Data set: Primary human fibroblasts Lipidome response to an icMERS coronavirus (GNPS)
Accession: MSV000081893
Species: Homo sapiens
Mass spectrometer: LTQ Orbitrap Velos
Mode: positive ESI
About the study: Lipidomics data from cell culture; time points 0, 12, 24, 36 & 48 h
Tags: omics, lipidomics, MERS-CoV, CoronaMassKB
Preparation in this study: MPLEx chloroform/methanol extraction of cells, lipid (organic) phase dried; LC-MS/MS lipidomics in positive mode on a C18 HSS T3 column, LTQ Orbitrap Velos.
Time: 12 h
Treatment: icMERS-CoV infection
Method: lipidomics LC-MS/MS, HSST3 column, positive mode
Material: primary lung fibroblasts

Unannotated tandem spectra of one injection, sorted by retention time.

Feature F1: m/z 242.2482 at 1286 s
242.2503:999 225.1736:318 224.1968:241 196.2230:143 200.1885:90 182.0720:85 207.2537:76 102.0928:37 183.1555:34 184.1366:32 227.1645:31 164.0085:29 214.0773:28 180.1708:27

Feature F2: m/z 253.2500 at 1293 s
235.2220:999 151.1238:164 217.2633:152 109.0878:137 197.1358:137 193.2363:109 195.2172:71 211.0746:70 111.0769:68 137.0659:63 155.1593:44 236.0955:40

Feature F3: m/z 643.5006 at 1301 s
531.4250:999 557.5013:158 445.3378:133 634.8469:50 489.4476:42

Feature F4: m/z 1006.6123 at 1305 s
1006.6172:999 271.0811:718 571.4342:324 970.6967:324 957.7860:311 988.6719:205 969.6056:171 385.1075:144 989.6595:141 457.4409:139 968.7728:125 229.1636:124 685.6719:109 499.3848:86

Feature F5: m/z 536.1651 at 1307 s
299.0615:999 281.0509:551 149.0447:510 415.0361:455 344.9759:195 359.0281:161 167.0553:157 223.0632:93 221.0839:87 281.2466:80 341.0174:72 239.0945:63 326.9652:47

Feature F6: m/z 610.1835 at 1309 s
355.0694:999 285.0093:282 221.0839:252 299.0614:232 149.0447:164 239.0944:163 281.0509:123 400.9842:111 415.0361:103 418.9946:82 344.9758:50 167.0552:46

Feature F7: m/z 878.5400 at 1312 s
861.6823:999 860.6791:567 791.6565:396 693.7291:245 793.2622:187 846.5856:167 843.7101:154 817.5844:142 820.7509:132 679.5691:130 728.4871:127 611.5610:123 737.6149:107 859.8719:106

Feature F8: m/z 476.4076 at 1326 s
476.4064:999 364.2815:425 365.2844:125 209.1505:47 235.1661:31 321.2758:27 275.1978:21

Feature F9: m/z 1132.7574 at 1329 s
309.2784:999 227.2002:276 171.1375:259 133.0858:118 199.1686:82 111.0439:42

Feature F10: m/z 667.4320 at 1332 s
609.4780:999 649.5369:519 650.5239:455 632.5606:212 617.8301:165 607.5142:160 591.5260:157 517.4185:130 618.5482:110 611.2708:109 593.4987:97 658.8887:90 635.5948:90 631.6123:89

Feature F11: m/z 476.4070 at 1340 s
364.3163:999 467.9387:831 459.3755:823 403.2747:305 420.2752:287 458.4756:148 363.3284:144 321.3250:97 365.2227:81 283.2886:74 460.3601:56 419.3042:53 209.1588:45

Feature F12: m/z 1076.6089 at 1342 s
283.2628:999 103.0389:430 106.8894:67 769.7356:63 546.8450:55 531.5489:55 170.8835:53 406.6915:52 174.1916:51 425.2602:51 102.0783:49 409.3541:49 301.9794:49 407.1051:48

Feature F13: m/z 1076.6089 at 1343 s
1059.6603:999 283.3286:799 1058.9327:245 791.6603:178 1016.7754:151 1013.6705:111 877.4648:111 643.2960:94 1003.6511:93 837.6211:93 1045.0767:93 991.7646:87 1040.5341:82 878.4050:75

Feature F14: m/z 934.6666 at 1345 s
917.7570:999 283.2754:500 415.2933:66

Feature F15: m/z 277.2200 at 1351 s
175.0885:999 259.1889:325 163.0812:188 111.0731:121 146.1125:88 149.0313:81 165.0452:79 151.0648:74 135.0435:66 203.1174:54 137.0791:52 221.1244:44

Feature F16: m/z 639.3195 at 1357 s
611.4024:999 583.3569:264 369.2154:109 621.4175:56 433.2080:43

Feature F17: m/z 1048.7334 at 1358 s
1031.7523:999 309.2592:423 353.2747:78 441.3262:53

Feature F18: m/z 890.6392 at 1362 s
873.7736:999 283.2533:528 873.1001:120 415.3159:55

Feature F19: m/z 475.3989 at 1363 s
363.3396:999 321.3352:252 460.4397:232 403.4171:93 419.2851:75 364.4264:55 457.4428:47

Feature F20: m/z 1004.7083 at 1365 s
987.7821:999 309.3117:479 353.3356:72 441.3422:66

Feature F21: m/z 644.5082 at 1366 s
644.5085:999 532.3839:509 490.3856:129 446.3185:95 489.3782:91 558.4438:82 377.2534:65 140.1069:50 378.2605:48 445.3158:47 213.1483:30 476.3173:30 138.1277:25

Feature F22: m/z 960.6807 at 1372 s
943.7200:999 309.2697:471 353.2758:65 441.3577:60

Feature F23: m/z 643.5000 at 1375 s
531.4464:999 557.5284:885 490.4929:446 613.5826:349 587.5559:229 378.3227:187 475.4106:185 445.4001:125 625.5448:91 501.4984:81 488.4818:50 556.6622:49 516.4763:48 558.4683:43

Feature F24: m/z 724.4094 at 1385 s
706.6045:999 707.5759:640 690.2883:347 637.5519:244 715.5723:194 675.6389:173 705.6560:168 692.6703:142 664.6364:129 625.7365:128 661.5985:124 693.8400:112 665.5859:110 694.6815:92

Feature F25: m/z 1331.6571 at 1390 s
1313.8866:999 1288.9387:552 695.4827:489 1182.7412:483 1245.1389:455 1308.7505:389 1213.2545:358 1204.5028:333 1293.3337:299 781.9209:248 1273.5101:236 854.9078:209 1019.9299:207 901.0973:203

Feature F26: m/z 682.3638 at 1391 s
581.2416:999 525.1797:471 393.0859:229 337.0234:129 637.3042:107 469.1173:69

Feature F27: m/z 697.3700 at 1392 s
581.2417:999 637.3038:475 525.1837:169 659.2868:145 582.2456:80 376.2579:54

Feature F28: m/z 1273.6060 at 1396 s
637.3867:999 581.3073:421 525.2538:161

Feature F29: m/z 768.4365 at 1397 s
751.6748:999 627.6621:874 750.5833:778 733.5822:459 709.7336:295 710.7903:252 708.7706:242 659.5255:221 184.1373:180 749.7699:175 567.6501:158 451.3079:158 713.6005:151 610.3876:146

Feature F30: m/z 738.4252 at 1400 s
720.4476:999 721.6138:599 637.5093:479 283.3221:405 284.3238:228 693.7021:221 682.2959:175 664.3472:135 659.5621:110 706.7429:96 561.5492:81 697.4679:80 681.4655:79 640.5677:71

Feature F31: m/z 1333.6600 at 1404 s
899.7023:999 883.4436:289 693.7232:247 1320.9540:218 1271.9803:190 1091.8732:185 1132.5638:175 596.4555:175 321.1201:172 1293.8916:170 1085.3517:166 1266.0692:157 1238.6307:153 979.9379:140

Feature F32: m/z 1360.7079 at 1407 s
1140.6404:999 724.2662:678 1275.9304:621 1248.9762:616 724.9657:608 1344.0164:550 1153.4613:518 1020.6725:501 1058.5723:497 1078.4822:476 1200.5807:461 1260.2815:458 1103.0156:431 875.9124:417

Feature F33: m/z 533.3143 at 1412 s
420.3573:999 515.4972:652 421.4238:423 524.8558:354 516.4107:208 419.3527:180 378.4054:152 377.3201:119 473.4694:108 475.4651:104 514.4083:99 501.4511:93 497.5721:85 445.5272:59

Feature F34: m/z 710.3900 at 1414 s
693.5830:999 283.2382:158 692.9518:103

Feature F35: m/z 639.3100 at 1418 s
583.2485:999 527.1858:289 582.2458:204 639.3113:183 526.1835:129 394.0890:82 395.0912:64

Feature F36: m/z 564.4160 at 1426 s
480.4250:999 508.4241:416 546.5043:48

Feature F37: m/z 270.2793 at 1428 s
158.1270:999 252.2227:811 253.2424:336 234.2178:161 210.1198:97 235.2412:95 224.1660:90 228.2110:66 214.1671:46 170.1290:45 212.2158:42 238.2039:41

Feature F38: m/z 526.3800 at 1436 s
508.4716:999 507.4980:221 184.0870:132 470.2060:108 185.0466:65 509.4668:53 506.4872:42

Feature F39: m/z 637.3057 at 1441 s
581.2416:999 525.1797:376 393.0861:154 637.3041:146 337.0235:63 469.1166:45

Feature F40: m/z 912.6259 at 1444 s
895.7101:999 227.1984:852 309.3199:209 538.2678:70 894.5289:48 431.3703:43

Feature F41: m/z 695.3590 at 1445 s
687.0229:999 677.5977:809 678.6299:683 635.5551:459 311.2677:370 663.3003:199 637.5955:182 639.4579:165 676.6840:159 643.4471:144 661.6507:137 659.4160:134 607.6271:124 621.5524:117

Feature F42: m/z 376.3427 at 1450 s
376.3432:999 131.0264:451 113.0537:137 358.2982:88 85.1031:41 359.1800:37 293.3073:23 341.2500:23 95.0639:21 302.2357:21 97.0803:20 191.2468:18

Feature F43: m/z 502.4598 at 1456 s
390.3830:999 363.3539:464 389.4043:83 485.4659:60 140.1009:49

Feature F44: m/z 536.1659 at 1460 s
299.0616:999 149.0448:638 281.0510:585 344.9760:354 167.0553:204 415.0362:141 359.0284:136 221.0841:110 225.0426:96 239.0945:75 223.0634:74 341.0175:73 326.9655:63

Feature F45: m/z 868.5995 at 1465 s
227.1585:999 851.6534:794 309.2558:130 850.5879:80 487.3658:54 431.2898:46

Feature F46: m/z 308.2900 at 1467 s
290.2441:999 192.2290:331 220.2421:235 206.2210:224 234.2248:172 208.1370:170 111.1253:164 180.1310:161 178.1616:151 168.1553:148 182.1592:135 164.1125:119 97.1025:117 152.1788:103

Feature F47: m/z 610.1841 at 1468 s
355.0695:999 285.0094:988 221.0840:496 299.0616:487 149.0448:443 239.0945:327 281.0509:285 400.9846:255 418.9949:175 344.9762:159 167.0553:130 266.9987:125 225.0428:80 415.0359:75

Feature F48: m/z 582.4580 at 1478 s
565.5481:999 283.3093:209 526.2943:196 564.7159:64

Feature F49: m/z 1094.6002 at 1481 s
777.5231:999 909.6042:572 625.4119:471 493.3849:432 341.3536:144 1076.8347:68 1077.9158:64

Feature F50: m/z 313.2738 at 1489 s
257.2387:999 239.2048:810 285.2919:216 109.0511:215 268.2457:190 123.0802:168 95.0661:164 221.2005:145 83.0477:125 137.0513:125 295.2378:114 81.0911:102 97.0747:94 151.1073:84

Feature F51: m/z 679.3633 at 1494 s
184.0730:999 185.0766:104 309.2784:90 491.3327:67 505.3484:60 133.0855:57 423.1989:46

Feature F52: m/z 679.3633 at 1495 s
661.5279:999 662.5161:557 184.0085:429 621.5306:317 660.5685:241 309.3477:192 647.5889:164 567.5047:155 491.3555:118 619.6694:111 423.3006:107 505.4825:99 633.6109:72 618.7313:67

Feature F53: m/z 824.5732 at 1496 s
227.1716:999 807.6492:624 171.0853:192 806.8077:108 309.2401:49 487.4752:42 431.3279:40

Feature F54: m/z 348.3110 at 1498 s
330.3322:999 331.2661:768 151.1116:645 152.1849:305 313.3193:114 134.1263:111 89.1072:111 133.1303:104 292.3111:88 236.2812:76 278.3488:67 264.3337:66 285.3001:65 222.1977:64

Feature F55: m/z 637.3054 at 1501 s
581.2416:999 525.1799:371 637.3043:155 393.0860:146 337.0235:65 469.1170:40

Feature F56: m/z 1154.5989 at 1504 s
1137.8561:999 1067.9324:994 987.1322:451 1063.1257:444 1136.8427:392 971.6372:331 1017.7933:322 1093.1483:315 743.4989:274 876.7186:263 1064.6614:250 1081.8009:240 735.5845:236 867.7803:192

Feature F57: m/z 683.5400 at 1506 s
369.1823:999 627.2832:576 543.1898:329 571.2211:327 313.1197:323 599.2527:291 181.0258:240 283.1091:133 259.1090:82 655.3141:65 487.1292:44

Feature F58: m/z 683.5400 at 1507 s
627.3949:999 429.1487:450 628.4160:210 571.4251:77 369.2556:75 665.5211:67 647.5316:66 355.2320:64 341.0678:63

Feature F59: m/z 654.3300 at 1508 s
637.5389:999 636.5019:537 542.5632:229 309.3567:126 311.3193:75 501.5110:73 283.2624:54 597.7660:42

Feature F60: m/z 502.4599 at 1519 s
390.4394:999 363.4006:473 485.4101:192 484.5033:126 140.1270:48 391.4608:48

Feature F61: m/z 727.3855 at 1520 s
669.4661:999 628.6770:132 668.8452:113 709.5963:112 667.6699:94 710.4703:71 629.7516:69 708.6908:66 471.4328:52

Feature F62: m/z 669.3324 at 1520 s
613.2682:999 369.1822:731 669.3301:438 557.2056:360 181.0257:103 313.1197:97 301.1559:71 283.1088:42

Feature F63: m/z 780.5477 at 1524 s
227.1315:999 763.6022:615 171.0401:286 762.6377:94 721.5625:59

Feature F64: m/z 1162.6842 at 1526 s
199.1688:999 227.1996:815 200.1737:516 1160.2020:455 228.2048:360 106.8857:216 961.2232:172 967.8555:172 218.0722:170 242.2554:168 425.4435:157 499.2813:157 605.4477:155 978.8082:150

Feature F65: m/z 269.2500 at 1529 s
251.2458:999 233.2123:315 213.1613:55 185.2147:50 252.2076:46 171.1864:41 157.1728:40

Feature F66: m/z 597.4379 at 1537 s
580.4400:999 579.3463:171 537.5557:56 539.3639:54

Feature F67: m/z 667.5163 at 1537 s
580.4103:999 496.3517:677 524.3481:204 309.2788:173 229.1424:141 184.0736:140 440.2903:59 376.2598:58 555.2468:52 585.8623:51 450.3080:44 133.0860:43

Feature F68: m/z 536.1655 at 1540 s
299.0615:999 281.0509:576 149.0448:499 415.0361:443 344.9760:218 359.0282:168 167.0553:157 221.0840:103 223.0632:101 341.0174:72 239.0946:66 326.9653:42

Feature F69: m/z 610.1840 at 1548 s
355.0697:999 285.0095:278 221.0840:256 299.0616:219 149.0448:161 239.0947:160 281.0511:117 400.9845:103 415.0365:96 418.9953:71 344.9762:51 167.0554:48 283.2629:48

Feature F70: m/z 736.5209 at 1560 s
227.1809:999 719.6011:836 171.1490:381 718.6812:134

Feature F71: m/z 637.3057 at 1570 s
581.2415:999 525.1794:433 393.0858:195 637.3023:107 337.0234:96 469.1175:50

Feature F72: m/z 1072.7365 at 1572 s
227.1961:999 1055.8970:860 359.3153:131 255.2683:131 337.3416:107 1054.7444:97 271.2848:76 331.3041:76 829.5992:63 377.3240:61 1028.3260:61 243.2109:60 397.4666:59 988.7944:54

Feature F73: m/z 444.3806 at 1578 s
426.3313:999 427.2884:924 444.3789:871 325.3556:185 388.2872:158 409.3062:133 435.4727:128 403.0853:116 324.4011:105 381.1847:94 370.3102:94 384.3734:93 386.2109:78 360.4446:76

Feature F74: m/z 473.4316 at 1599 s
455.4182:999 417.2304:728 456.3699:403 415.2911:160 413.4101:123 437.3975:119 347.3972:106 427.4002:106 244.1227:77 429.3625:76 397.3409:74 431.3053:74 389.2440:67 445.3058:67

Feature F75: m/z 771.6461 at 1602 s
753.6761:999 754.8090:586 739.5194:438 711.5997:397 762.9152:389 712.6769:359 659.6123:254 727.6587:252 736.5314:232 673.7368:206 713.6001:202 695.7241:189 681.1589:187 455.3884:171

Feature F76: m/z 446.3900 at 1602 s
346.2428:999 345.2400:322 416.3192:167 428.3211:158 297.2782:148 149.0597:118 360.0299:53 123.1177:48 246.1871:46 109.1018:45 132.1374:42

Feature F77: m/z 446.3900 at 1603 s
430.1762:999 428.4194:477 429.3454:416 346.2757:160 390.2348:64 411.5058:57 345.3730:57 319.2346:47 245.2285:46 388.4685:40

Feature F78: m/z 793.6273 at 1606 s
608.6831:999 775.6910:824 509.4579:679 757.7162:521 733.8595:505 735.6162:433 718.2430:289 657.5242:284 663.5317:280 747.4819:275 706.4054:257 652.7114:229 418.0013:209 777.9773:208

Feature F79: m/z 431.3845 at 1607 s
312.2975:999 98.9842:391 311.2943:290 208.9529:109 210.9498:48 361.0255:42

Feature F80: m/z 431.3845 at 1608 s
312.3339:999 311.3214:304 320.9548:288 413.3898:249 244.1671:227 318.9510:139 343.0740:95 173.1084:70 228.1975:64 403.4080:51 209.0092:50 245.2811:43

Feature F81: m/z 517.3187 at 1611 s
499.5033:999 377.2194:655 391.2414:534 459.4499:250 500.5762:227 498.6859:177 461.4536:160 485.4658:153 471.5780:146 481.4488:145 251.1932:114 443.3601:92 311.2643:80 399.4070:72

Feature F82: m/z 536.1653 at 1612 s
299.0616:999 281.0509:578 149.0447:507 415.0361:450 344.9759:198 167.0553:164 359.0283:163 223.0633:100 221.0838:96 341.0174:81 239.0946:63 326.9654:46

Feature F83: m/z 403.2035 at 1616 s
347.1670:999 385.3593:111 329.0982:45 291.1297:44

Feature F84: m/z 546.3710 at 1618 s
529.4637:999 528.4954:323 487.3194:202 459.2746:118 527.5290:114 510.1005:80 511.2822:63 488.4555:63 486.4138:44 227.1921:44 500.5730:40

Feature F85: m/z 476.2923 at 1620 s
459.4066:999 441.2758:338 457.5596:52 195.1262:47

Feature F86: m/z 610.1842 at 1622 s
285.0093:999 355.0694:846 221.0839:516 299.0615:477 149.0447:468 239.0946:309 281.0508:269 400.9843:249 344.9760:173 418.9949:168 167.0552:144 266.9988:112 225.0427:74 415.0367:65

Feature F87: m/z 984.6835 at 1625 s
227.1851:999 967.8901:421 199.1637:167 967.0834:88 359.3351:66 459.3623:64 503.4749:47 337.3959:44

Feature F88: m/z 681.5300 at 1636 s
594.4252:999 133.0858:933 177.1118:400 510.3685:246 681.5348:176 117.0908:131 102.0675:90 221.1378:74 131.0700:68 124.0805:65 175.0965:64 184.0732:62 97.1012:60 155.0988:51

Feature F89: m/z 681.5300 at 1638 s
594.5401:999 673.2523:586 547.1074:108 663.4067:58 593.8054:43

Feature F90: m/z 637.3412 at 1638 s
353.1873:999 581.2853:786 525.2241:213 165.0310:167 297.1248:135 581.2142:129 393.0860:113 525.1606:82 241.0620:81 337.0236:42

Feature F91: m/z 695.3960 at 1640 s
637.4142:999 594.4770:168 677.5623:131 635.5745:61 678.6489:46 676.8907:41
